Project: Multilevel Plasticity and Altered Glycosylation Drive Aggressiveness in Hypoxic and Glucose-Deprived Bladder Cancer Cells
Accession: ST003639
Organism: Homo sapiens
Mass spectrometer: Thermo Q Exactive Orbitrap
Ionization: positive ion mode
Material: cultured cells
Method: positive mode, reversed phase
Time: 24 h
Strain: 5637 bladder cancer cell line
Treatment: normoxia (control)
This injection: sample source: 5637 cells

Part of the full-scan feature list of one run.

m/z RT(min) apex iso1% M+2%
285.167 8.79 1.4e6 21 -
200.083 8.79 1.4e6 26 -
363.111 8.79 1.1e6 17 -
298.132 8.79 8.6e5 - -
641.262 8.79 8.2e5 30 -
302.070 8.79 7.3e5 18 -
220.596 8.79 7.3e5 24 -
429.219 8.79 5.6e5 49 -
290.144 8.79 4.1e5 43 -
261.242 9.01 7.2e5 21 -
322.295 9.01 4.3e5 18 -
305.268 9.01 3.7e5 24 -
482.324 9.08 1.3e6 25 -
89.072 9.19 1.4e6 - -
524.371 9.24 1.3e6 29 5
172.133 9.24 3.6e5 - -
308.258 9.35 6.2e5 22 -
466.329 9.51 7.2e5 29 -
403.232 9.51 5.0e5 24 -
502.316 9.60 9.6e5 28 -
280.263 9.60 6.2e5 20 -
485.289 9.60 5.9e5 30 -
275.258 9.69 8.6e5 19 -
336.311 9.69 4.6e5 - -
380.337 9.69 3.8e5 25 -
292.284 9.69 3.6e5 - -
703.573 9.78 1.1e6 44 28
733.555 9.78 8.1e5 50 -
407.279 9.85 6.8e5 28 -
759.570 9.85 4.7e5 - -
251.047 9.87 2.3e6 13 -
746.567 9.94 3.7e5 48 -
760.582 10.00 2.6e6 - -
732.552 10.00 1.8e6 - -
758.567 10.00 9.3e5 - -
706.537 10.00 5.1e5 - -
200.164 10.12 4.0e5 - -
256.263 10.14 3.3e6 17 -
654.331 10.32 1.6e6 36 -
637.304 10.32 9.3e5 36 -
282.279 10.39 1.5e6 18 -
315.253 10.52 2.6e6 20 -
332.279 10.52 5.3e5 20 -
270.279 10.55 3.1e6 18 -
144.982 10.57 2.8e6 - -
420.332 10.57 2.6e6 24 -
171.138 10.57 6.9e5 - -
169.170 10.61 7.8e5 12 -
354.336 10.61 7.0e5 19 -
130.065 10.61 4.6e5 - -
335.221 10.64 5.8e5 26 -
135.979 10.66 4.9e5 - -
282.222 10.70 9.6e5 22 -
136.016 10.70 4.0e5 - -
108.081 10.75 9.1e5 9 -
226.180 10.77 3.1e6 15 -
209.154 10.77 7.8e5 - -
208.170 10.77 5.5e5 - -
94.066 10.77 4.2e5 - -
173.133 10.77 3.8e5 - -
191.143 10.77 3.6e5 - -
136.016 10.81 4.7e5 - -
146.980 10.84 1.6e6 - -
89.072 10.84 1.5e6 - -
137.025 10.86 5.3e6 - -
117.103 10.86 5.0e6 6 -
113.108 10.86 1.6e6 - -
102.092 10.86 9.9e5 - -
151.040 10.86 7.1e5 - -
700.570 10.86 6.8e5 36 14
136.064 10.86 5.9e5 - -
136.026 10.86 4.6e5 - -
212.020 10.88 6.4e5 - -
88.076 10.88 4.6e5 - -
136.016 10.90 5.2e5 - -
150.037 10.92 8.1e6 - -
228.196 10.92 7.1e6 14 -
144.982 10.92 3.6e6 - -
244.191 10.92 2.7e6 14 -
198.185 10.92 4.8e5 - -
193.159 10.92 4.1e5 - -
211.169 10.92 4.0e5 - -
137.021 10.97 4.8e5 - -
89.072 10.99 1.6e6 - -
182.009 10.99 1.1e6 - -
164.053 10.99 1.1e6 - -
124.087 10.99 5.4e5 - -
135.979 11.01 6.4e5 - -
271.274 11.01 4.9e5 - -
559.490 11.04 1.4e6 41 -
533.475 11.06 6.0e5 37 -
569.474 11.06 5.6e5 - -
536.494 11.06 4.4e5 - -
136.022 11.08 6.9e7 - -
138.017 11.08 2.3e6 - -
537.506 11.08 1.0e6 41 -
586.509 11.08 3.8e5 - -
173.165 11.10 9.6e5 - -
178.068 11.15 1.7e6 - -
192.084 11.15 1.7e6 12 -
89.072 11.15 1.6e6 - -
176.143 11.15 1.6e6 - -
142.123 11.15 1.0e6 - -
174.128 11.17 9.0e6 13 1
136.027 11.19 5.3e5 - -
525.506 11.21 4.1e5 - -
549.506 11.24 1.5e6 40 -
547.490 11.24 1.3e6 40 -
573.506 11.24 1.3e6 - -
561.506 11.24 1.3e6 43 -
535.490 11.24 1.2e6 - -
571.490 11.24 1.1e6 43 -
585.506 11.24 8.7e5 - -
545.475 11.24 7.6e5 - -
557.474 11.24 7.4e5 42 -
523.490 11.24 6.3e5 - -
595.490 11.24 5.2e5 - -
136.016 11.26 4.9e5 - -
136.028 11.26 4.4e5 - -
284.295 11.30 2.7e6 18 -
173.086 11.30 1.2e6 5 -
89.072 11.32 1.7e6 - -
152.033 11.32 3.6e5 - -
597.506 11.35 8.5e5 44 -
363.253 11.35 7.6e5 23 -
135.980 11.35 5.7e5 - -
574.509 11.35 5.5e5 - -
521.475 11.41 4.2e5 - -
583.490 11.44 7.3e5 - -
136.016 11.44 4.4e5 - -
310.310 11.46 4.6e5 26 -
136.022 11.53 6.3e7 - -
136.065 11.59 3.7e5 - -
427.378 11.61 4.5e5 26 -
136.017 11.66 4.4e5 - -
89.072 11.75 1.6e6 - -
135.979 11.81 5.1e5 - -
136.016 11.84 4.5e5 - -
136.017 11.88 4.3e5 - -
138.077 11.90 2.5e6 - -
195.123 12.06 4.9e5 - -
536.165 12.24 9.9e5 43 29
136.016 12.37 4.6e5 - -
136.064 12.40 5.6e5 - -
575.522 12.44 5.6e5 - -
136.017 12.46 5.4e5 - -
391.284 12.60 4.3e7 26 4
149.023 12.60 2.1e7 9 1
413.266 12.60 3.0e6 26 -
121.029 12.60 9.9e5 - -
429.240 12.60 8.4e5 26 -
136.064 12.60 5.6e5 - -
167.034 12.62 8.4e5 - -
113.133 12.62 7.0e5 - -
190.050 12.62 6.3e5 - -
71.086 12.62 6.2e5 - -
135.978 12.62 4.3e5 - -
551.522 12.66 7.0e5 - -
563.522 12.66 6.1e5 - -
539.522 12.66 6.0e5 - -
371.315 12.71 1.1e6 27 -
135.980 12.73 4.8e5 - -
135.979 12.84 5.2e5 - -
401.341 12.89 4.3e5 29 -
135.979 12.98 4.5e5 - -
338.341 13.04 4.8e6 23 3
136.016 13.24 4.2e5 - -
135.980 13.27 4.0e5 - -
136.065 13.33 3.9e5 - -
611.183 13.38 4.0e5 - -
786.598 13.40 1.0e6 48 -
610.183 13.47 7.2e5 - -
135.979 13.67 5.2e5 - -
136.065 13.71 4.5e5 - -
136.064 13.80 4.9e5 - -
136.016 13.80 4.7e5 - -
136.016 14.07 4.6e5 - -
135.980 14.18 5.4e5 - -
74.097 14.23 1.2e6 - -
136.065 14.29 4.9e5 - -
136.017 14.47 4.7e5 - -
587.522 14.49 4.3e5 - -
136.016 14.72 4.5e5 - -
136.017 14.79 5.5e5 - -
135.978 14.85 4.1e5 - -
136.064 15.08 4.9e5 - -
761.586 15.16 1.2e6 28 -
136.016 15.23 5.1e5 - -
136.064 15.25 4.4e5 - -
135.980 15.30 4.7e5 - -
136.017 15.32 4.3e5 - -
136.017 15.34 3.9e5 - -
135.980 15.43 4.1e5 - -
136.065 15.45 4.3e5 - -
301.141 15.50 3.4e6 18 -
185.115 15.50 5.5e5 - -
782.564 15.50 4.6e5 44 -
199.130 15.50 3.8e5 - -
533.454 15.50 3.6e5 - -
288.922 15.52 4.6e6 5 -
163.123 15.52 4.4e6 11 -
220.934 15.52 4.4e6 - -
151.035 15.52 4.2e6 5 15
104.107 15.52 2.8e6 - -
118.123 15.52 2.7e6 6 -
350.892 15.52 2.3e6 - -
418.879 15.52 1.5e6 - -
356.909 15.52 1.3e6 - -
193.974 15.52 1.3e6 - -
334.915 15.52 9.8e5 - -
217.105 15.52 9.7e5 - -
486.867 15.52 7.6e5 - -
307.954 15.52 6.4e5 - -
402.902 15.52 6.2e5 - -
266.927 15.52 6.0e5 - -
304.894 15.52 5.6e5 - -
261.131 15.52 5.5e5 - -
111.067 15.52 5.3e5 - -
303.897 15.52 5.2e5 - -
152.036 15.52 4.8e5 - -
101.071 15.52 4.6e5 - -
125.986 15.54 2.0e7 3 -
167.013 15.54 1.5e7 5 1
130.159 15.54 1.5e7 9 -
102.034 15.54 1.3e7 - -
255.944 15.54 4.2e6 6 -
174.185 15.54 3.2e6 10 -
282.905 15.54 2.1e6 - -
173.078 15.54 2.0e6 8 -
296.971 15.54 1.3e6 - -
152.947 15.54 1.3e6 - -
214.917 15.54 1.2e6 - -
311.946 15.54 1.0e6 - -
239.966 15.54 1.0e6 - -
112.979 15.54 9.9e5 - -
323.931 15.54 9.8e5 - -
154.005 15.54 8.1e5 - -
385.902 15.54 7.1e5 - -
280.993 15.54 6.6e5 - -
412.863 15.54 6.3e5 - -
297.880 15.54 6.2e5 - -
365.868 15.54 5.0e5 - -
208.039 15.54 5.0e5 - -
338.907 15.54 4.7e5 - -
74.097 15.56 6.0e6 9 -
81.521 15.56 5.7e6 - -
181.988 15.56 4.3e6 5 -
153.993 15.56 4.1e6 - -
109.522 15.56 3.6e6 - -
97.992 15.56 3.1e6 - -
139.018 15.56 2.6e6 5 -
270.919 15.56 1.7e6 - -
111.040 15.56 1.3e6 - -
102.536 15.56 1.2e6 - -
139.988 15.56 1.1e6 - -
122.547 15.56 8.8e5 - -
298.877 15.56 7.0e5 - -
110.522 15.56 6.1e5 - -
184.986 15.56 5.5e5 - -
124.041 15.56 5.3e5 - -
141.983 15.56 4.5e5 - -
366.865 15.56 4.4e5 - -
112.018 15.56 4.4e5 - -
339.903 15.56 3.8e5 - -
115.964 15.58 6.1e5 - -
156.991 15.58 6.0e5 - -
157.083 15.58 4.3e5 - -
123.041 15.60 4.3e6 4 15
271.916 15.60 2.3e6 4 -
94.046 15.60 2.3e6 - -
111.021 15.60 9.4e5 - -
312.943 15.60 8.5e5 - -
82.014 15.60 6.1e5 13 -
121.958 15.60 4.4e5 - -
317.115 15.60 3.7e5 - -
89.009 15.63 1.4e6 - -
178.991 15.63 4.8e5 - -
82.023 15.63 4.2e5 - -
164.067 15.63 4.1e5 - -
91.028 15.63 4.0e5 - -
110.020 15.65 1.3e7 - -
145.035 15.65 6.1e6 4 8
81.521 15.65 5.9e6 - -
144.982 15.65 5.5e6 4 45
155.994 15.65 9.0e5 - -
125.964 15.65 5.0e5 - -
300.920 15.65 4.5e5 - -
205.972 15.65 4.4e5 - -
194.966 15.67 5.3e6 - -
166.971 15.67 1.7e6 - -
110.522 15.67 1.0e6 - -
109.023 15.67 8.7e5 - -
165.983 15.67 6.0e5 - -
196.962 15.67 4.4e5 - -
222.961 15.69 9.8e5 - -
219.948 15.71 1.7e6 - -
203.976 15.71 1.2e6 - -
246.946 15.71 7.1e5 - -
162.071 15.71 6.8e5 - -
215.993 15.71 3.9e5 - -
143.040 15.73 4.4e7 4 -
231.971 15.73 1.4e6 - -
144.024 15.73 1.1e6 - -
138.995 15.73 8.2e5 - -
99.014 15.73 4.6e5 - -
90.009 15.73 4.1e5 - -
247.943 15.75 3.3e6 4 -
193.065 15.75 6.0e5 - -
147.034 15.75 5.3e5 - -
154.990 15.81 2.1e7 2 -
102.013 15.81 1.2e7 2 -
152.995 15.81 1.3e6 - -
99.014 15.81 5.7e5 - -
90.009 15.83 5.1e5 - -
89.507 15.85 7.6e6 - -
197.001 15.85 3.8e5 - -
90.009 15.90 5.2e5 - -
99.014 15.92 6.4e5 - -
214.040 15.92 5.7e5 - -
88.510 15.92 5.0e5 - -
299.912 15.92 3.6e5 - -
148.977 15.94 5.7e6 - -
169.977 15.94 4.2e6 6 3
111.985 15.94 1.0e6 - -
246.935 15.94 7.7e5 - -
195.925 15.94 6.2e5 - -
89.507 15.96 7.1e6 - -
149.956 15.96 5.1e5 - -
171.993 15.98 1.4e7 4 -
169.998 15.98 8.9e5 - -
199.988 15.98 8.4e5 - -
109.023 16.02 4.6e5 - -
275.889 16.04 1.2e6 - -
222.018 16.06 5.9e5 - -
148.977 16.14 8.0e6 - -
163.039 16.39 6.3e6 - -
113.966 16.63 3.8e5 - -
148.977 16.69 5.6e6 - -
148.977 16.90 5.2e6 - -
148.977 17.44 4.3e6 - -
99.014 17.54 4.0e5 - -
